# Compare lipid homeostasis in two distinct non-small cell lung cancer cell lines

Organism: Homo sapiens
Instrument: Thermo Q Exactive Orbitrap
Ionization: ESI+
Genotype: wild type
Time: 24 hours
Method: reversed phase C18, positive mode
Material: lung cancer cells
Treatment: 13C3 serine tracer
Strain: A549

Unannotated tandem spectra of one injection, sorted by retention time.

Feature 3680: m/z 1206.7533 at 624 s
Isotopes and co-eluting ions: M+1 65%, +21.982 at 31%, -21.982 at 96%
**over 70%** 915.6540
**up to 10%** 753.5995	1206.7441

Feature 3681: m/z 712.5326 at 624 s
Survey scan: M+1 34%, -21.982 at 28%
**over 70%** 712.5320
**up to 10%** 63.9561	272.0410	348.1120	494.1419

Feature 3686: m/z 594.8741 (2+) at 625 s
**over 70%** 264.2679
**30 to 70%** 365.1040
**10 to 30%** 314.0833	347.0935	656.2007
**up to 10%** 252.2680	265.2721	282.2798	296.0734	638.1850

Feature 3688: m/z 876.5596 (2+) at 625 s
**over 70%** 95.0854	264.2678	313.2740	577.5172	599.5034
**30 to 70%** 67.0541	81.0697	83.0854	265.2712
**10 to 30%** 69.0699	71.0855	79.0537	85.1010	89.0120	89.8445	94.7076	97.1010	109.1009	123.1168	135.1170	174.3878	203.1774	215.0910	413.1351	591.8631	603.5328	696.5900	732.1030

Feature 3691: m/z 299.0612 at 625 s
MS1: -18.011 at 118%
**over 70%** 285.0276
**30 to 70%** 283.0486	299.0607
**10 to 30%** 91.0571	227.0403	267.0157	268.9956
**up to 10%** 73.0467	173.1754	234.9628

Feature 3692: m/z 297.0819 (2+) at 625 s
**over 70%** 299.0609
**10 to 30%** 283.0298
**up to 10%** 266.9985	281.0502

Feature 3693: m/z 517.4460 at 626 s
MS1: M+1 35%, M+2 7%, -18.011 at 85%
**over 70%** 171.0140	174.1335	273.1740	300.2941	485.7164
**30 to 70%** 100.0552	130.1581	256.1999	272.8950

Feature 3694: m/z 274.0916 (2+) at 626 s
**over 70%** 121.0282
**30 to 70%** 167.0334	197.0443
**10 to 30%** 60.0445	103.0388	123.0439	150.0546	151.0385	166.0497	178.0495	179.0337	196.0604	214.0708
**up to 10%** 91.9910	96.0441	122.0596	124.0755	125.0230	134.0592	138.0546	140.0704	154.0493	168.0651	172.0603	182.0442	215.0549	232.0817	274.0914

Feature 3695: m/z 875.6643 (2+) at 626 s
**over 70%** 264.2680
**10 to 30%** 282.2790
**up to 10%** 63.2657	85.8739	88.3954	101.7057	127.8094	192.0894	275.8176	406.3953

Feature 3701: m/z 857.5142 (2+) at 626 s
**over 70%** 283.0185
**10 to 30%** 575.5023
**up to 10%** 60.4996	67.0542	81.9571	95.0854	99.8813	103.2465	122.2760	135.5274	146.8289	174.3791	174.7141	198.9245	208.2303	271.9646	284.0878	333.0859	355.0258	441.2349	648.0643

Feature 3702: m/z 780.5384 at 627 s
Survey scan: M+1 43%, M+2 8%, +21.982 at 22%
**over 70%** 184.0731
**up to 10%** 86.0960	222.0891

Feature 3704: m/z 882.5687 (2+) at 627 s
**over 70%** 184.0731
**30 to 70%** 283.0183
**10 to 30%** 284.0217
**up to 10%** 86.0963	124.9997	222.0883	600.5015	622.4894

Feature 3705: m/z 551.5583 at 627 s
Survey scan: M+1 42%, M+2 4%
**over 70%** 264.2679
**10 to 30%** 252.2678	282.2790
**up to 10%** 67.9876	85.8894	264.2415	278.8753	369.2817

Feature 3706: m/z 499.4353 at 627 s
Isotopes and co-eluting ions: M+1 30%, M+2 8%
**over 70%** 171.0137
**10 to 30%** 153.0032	155.0187	239.1126	475.3992
**up to 10%** 137.0084	221.1026	223.1177	391.3043

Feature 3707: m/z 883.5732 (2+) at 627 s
**over 70%** 184.0730
**30 to 70%** 283.0186
**10 to 30%** 86.0964	185.0768	284.0225
**up to 10%** 68.0969	81.0696	93.0693	99.6457	103.2149	145.0770	183.1060	222.0882	230.6236	285.0213	379.7784	449.2104	609.5601	622.6781	623.4918	773.5364

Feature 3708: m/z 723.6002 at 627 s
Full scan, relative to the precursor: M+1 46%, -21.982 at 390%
**over 70%** 723.5991
**up to 10%** 106.9464	180.1462	184.0729	226.1632	260.2960	298.9315	301.3633	500.6776	639.4149	664.1588

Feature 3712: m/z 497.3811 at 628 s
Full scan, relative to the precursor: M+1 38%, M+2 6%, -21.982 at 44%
**over 70%** 497.3819
**10 to 30%** 58.0161	59.0266	159.1947	167.0444	312.8488	355.7194

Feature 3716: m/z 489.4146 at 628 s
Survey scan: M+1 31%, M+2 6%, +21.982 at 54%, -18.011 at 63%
**over 70%** 79.0542
**30 to 70%** 82.0057	107.0855	210.1346

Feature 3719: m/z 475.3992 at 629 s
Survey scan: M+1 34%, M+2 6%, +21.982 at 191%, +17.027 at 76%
**over 70%** 171.0138
**10 to 30%** 91.9978	153.0034	155.0189	162.1965	214.8756	239.1128	251.0460	278.8130	306.0832	307.1081	346.3190	357.4150

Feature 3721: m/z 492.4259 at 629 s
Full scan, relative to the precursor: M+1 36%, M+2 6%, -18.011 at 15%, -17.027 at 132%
**over 70%** 171.0137
**30 to 70%** 239.1131	475.3995
**10 to 30%** 153.0032	155.0186	223.1173	391.3045
**up to 10%** 221.1009

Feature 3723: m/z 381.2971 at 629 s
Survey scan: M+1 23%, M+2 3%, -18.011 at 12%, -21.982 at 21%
**over 70%** 65.9968	67.0153	97.1062	209.0347

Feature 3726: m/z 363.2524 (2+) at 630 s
**over 70%** 57.0700	149.0230

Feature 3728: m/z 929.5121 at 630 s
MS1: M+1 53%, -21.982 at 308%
**over 70%** 286.9895
**10 to 30%** 929.5090
**up to 10%** 268.9788	305.0002	463.2185	485.2034

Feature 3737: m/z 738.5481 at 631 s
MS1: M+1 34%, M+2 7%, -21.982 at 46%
**over 70%** 738.5474
**up to 10%** 57.0703	60.0559	73.0415	81.0695	89.0245	109.0289	120.8823	155.9292	184.0733	198.2273	440.8214	512.3550	550.4906

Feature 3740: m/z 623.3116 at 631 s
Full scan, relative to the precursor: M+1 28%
**over 70%** 57.0700	71.0855	95.0853
**30 to 70%** 54.9974	81.0699	85.1011	89.0043	91.9978	97.1011	109.1013	176.2281	312.3049	322.0157	576.1915

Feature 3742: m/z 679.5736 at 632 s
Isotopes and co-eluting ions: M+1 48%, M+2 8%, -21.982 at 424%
**over 70%** 679.5729
**up to 10%** 51.8379	52.5043	53.0335	56.0095	56.7924	59.2058	64.6626	77.4560	96.3726	103.4105	106.1849	134.3153

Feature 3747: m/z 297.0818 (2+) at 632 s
**over 70%** 299.0610
**10 to 30%** 281.0501	283.0298
**up to 10%** 266.9982

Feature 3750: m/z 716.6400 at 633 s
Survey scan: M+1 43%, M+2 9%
**over 70%** 60.0557
**30 to 70%** 536.5027
**10 to 30%** 59.0604	292.2997	310.3093
**up to 10%** 95.0850	121.1013	244.2267	518.4940	579.2875

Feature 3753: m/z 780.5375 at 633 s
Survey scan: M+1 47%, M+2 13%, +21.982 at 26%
**over 70%** 184.0731
**up to 10%** 86.0962	124.9995	222.0886

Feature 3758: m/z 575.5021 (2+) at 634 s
**over 70%** 81.0698	83.0853	95.0855	575.5026
**30 to 70%** 55.0544	57.0700	67.0542	69.0699	71.0853	97.1011	109.1012	121.1012	135.1167	313.2716
**10 to 30%** 79.0543	85.1008	93.0698	97.2811	99.0799	107.0852	133.1014	149.1327	162.9106	200.7767	271.8640	278.8050	494.9334	533.3796

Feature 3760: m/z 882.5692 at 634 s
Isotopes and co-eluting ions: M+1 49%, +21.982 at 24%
**over 70%** 184.0731
**up to 10%** 86.0964	222.0883

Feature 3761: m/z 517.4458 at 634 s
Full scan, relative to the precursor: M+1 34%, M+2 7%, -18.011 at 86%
**over 70%** 171.0139
**30 to 70%** 191.1789	363.1705	367.3784

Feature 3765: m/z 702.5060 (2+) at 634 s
**over 70%** 184.0731
**10 to 30%** 105.0698	384.3250	385.3284	401.3517	402.3550
**up to 10%** 86.0961	117.0697	124.9992	131.0852	145.1008	666.6021

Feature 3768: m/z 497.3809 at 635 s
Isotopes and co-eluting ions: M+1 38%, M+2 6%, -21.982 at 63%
**over 70%** 497.3786
**10 to 30%** 78.9925	175.0002	177.8078

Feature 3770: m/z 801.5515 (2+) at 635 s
**over 70%** 219.1739
**up to 10%** 184.0737

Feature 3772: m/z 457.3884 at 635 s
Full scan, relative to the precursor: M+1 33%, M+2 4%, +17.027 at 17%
**over 70%** 171.0135
**10 to 30%** 153.0031	155.0185
**up to 10%** 137.0082	221.1015	239.1126	391.3038

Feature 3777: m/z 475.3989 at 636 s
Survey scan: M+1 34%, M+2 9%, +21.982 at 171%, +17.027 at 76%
**over 70%** 171.0138
**10 to 30%** 153.0038	155.0188	323.3946	391.3070	432.7092	460.1476
**up to 10%** 261.1636

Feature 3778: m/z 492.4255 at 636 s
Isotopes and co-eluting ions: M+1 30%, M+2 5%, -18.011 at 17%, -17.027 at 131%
**over 70%** 171.0137
**30 to 70%** 475.3984
**10 to 30%** 153.0031	155.0189	223.1171	239.1121	391.3052
**up to 10%** 221.1026

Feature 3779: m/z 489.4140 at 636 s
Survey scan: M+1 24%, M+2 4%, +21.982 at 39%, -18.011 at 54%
**over 70%** 328.2565
**30 to 70%** 57.0700	77.9790	127.1115	267.8632	394.1400	412.0379
**10 to 30%** 121.9993

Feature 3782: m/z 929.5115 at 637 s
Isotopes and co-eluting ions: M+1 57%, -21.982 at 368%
**over 70%** 286.9897
**up to 10%** 268.9780	305.0007	485.1964	929.5028

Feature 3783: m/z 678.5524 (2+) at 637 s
**over 70%** 184.0731
**10 to 30%** 185.0766
**up to 10%** 86.0962	124.9996	186.0769

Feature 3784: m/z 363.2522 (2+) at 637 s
**over 70%** 57.0700	149.0230
**up to 10%** 99.1168

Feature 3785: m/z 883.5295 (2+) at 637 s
**over 70%** 184.0730	283.0182
**10 to 30%** 86.0963	185.0763	601.5149
**up to 10%** 71.0853	81.0695	91.9916	93.0694	95.0854	97.1006	120.5344	120.9647	121.1005	123.8911	124.9989	167.4295	174.1283	203.0528	210.0622	222.0881	267.5971	301.1413	387.6051	464.0841	623.4936	716.4660

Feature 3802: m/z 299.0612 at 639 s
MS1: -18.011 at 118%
**over 70%** 285.0277
**30 to 70%** 283.0486	299.0614
**10 to 30%** 268.9954
**up to 10%** 73.0465	75.0431	91.0572	146.0694	227.0392

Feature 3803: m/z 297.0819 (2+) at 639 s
**over 70%** 299.0610
**10 to 30%** 281.0503	283.0298
**up to 10%** 91.0572	266.9985

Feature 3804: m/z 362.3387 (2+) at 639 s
**over 70%** 362.3382
**30 to 70%** 140.2717	263.0565	263.8331	279.4270	355.1215
**10 to 30%** 50.6046	56.3751	62.8128	77.6654	156.2919	347.5028

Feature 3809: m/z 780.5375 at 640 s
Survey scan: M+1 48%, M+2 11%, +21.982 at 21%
**over 70%** 184.0730
**up to 10%** 86.0963	124.9994	222.0880

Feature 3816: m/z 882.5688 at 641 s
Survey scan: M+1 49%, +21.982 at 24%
**over 70%** 184.0731
**up to 10%** 86.0963	124.9994	222.0885

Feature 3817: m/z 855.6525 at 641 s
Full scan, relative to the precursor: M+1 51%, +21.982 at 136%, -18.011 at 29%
**over 70%** 271.3118
**10 to 30%** 259.3119	289.3222	513.5356
**up to 10%** 495.5259

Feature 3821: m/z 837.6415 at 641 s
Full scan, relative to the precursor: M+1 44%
**over 70%** 271.3117
**10 to 30%** 259.3120	289.3216
**up to 10%** 85.0283	497.5416	513.5356

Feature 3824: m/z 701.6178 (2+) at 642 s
**over 70%** 146.9815	384.3252
**30 to 70%** 401.3515	518.4246
**10 to 30%** 57.0699	86.0963	95.0852	105.0697	117.0697	131.0854	355.2977	496.4419
**up to 10%** 69.0697	71.0854	81.0699	85.1009	87.0996	97.1007	109.1009	145.1011	147.9847	184.0733	187.1481	367.2981	495.4391	517.4216	642.4141	665.5989
